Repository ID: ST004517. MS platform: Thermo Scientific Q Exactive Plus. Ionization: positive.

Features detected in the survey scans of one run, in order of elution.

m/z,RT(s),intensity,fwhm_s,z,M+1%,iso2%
496.1087,653,4.6e5,3,-,-,-
481.0537,653,4.6e5,4,-,-,-
502.9190,653,4.5e5,4,-,-,-
592.6019,653,4.4e5,5,-,-,-
610.1299,653,4.4e5,6,-,-,-
601.1151,653,4.4e5,6,-,-,-
480.8027,653,4.3e5,4,2,45,-
514.9289,655,2.4e6,3,-,-,-
639.1526,655,2.3e6,3,-,-,-
514.7283,655,1.9e6,3,-,-,-
638.9019,655,1.8e6,3,2,84,-
515.1295,655,1.7e6,3,-,-,-
620.6348,655,1.5e6,5,-,-,-
649.7344,655,1.1e6,3,3,91,-
626.3829,655,1.1e6,3,-,-,-
620.8855,655,1.0e6,4,-,-,-
491.8093,655,1.0e6,3,2,44,-
373.2731,655,9.2e5,4,-,-,-
515.3300,655,9.1e5,4,-,-,-
501.3077,655,9.0e5,3,-,-,-
622.1264,655,8.8e5,3,2,40,-
639.6541,655,8.5e5,3,-,-,-
634.8963,655,8.5e5,4,-,-,-
492.0602,655,8.1e5,5,-,-,-
630.6396,655,7.8e5,4,-,-,-
626.1321,655,7.6e5,3,2,86,-
497.9025,655,7.4e5,3,-,-,-
511.5238,655,7.1e5,4,-,-,-
504.7130,655,6.6e5,3,-,-,-
630.3885,655,6.6e5,4,2,108,-
634.6453,655,6.5e5,4,2,88,-
508.1185,655,6.4e5,3,-,-,-
501.1070,655,6.2e5,4,-,-,-
511.3231,655,6.2e5,3,-,-,-
504.5124,655,5.7e5,3,1,23,-
497.7016,655,5.7e5,3,-,-,-
498.1032,655,5.6e5,3,-,-,-
625.0435,655,5.5e5,5,3,105,-
621.8751,655,5.4e5,4,2,119,-
621.1365,655,5.2e5,5,-,-,-
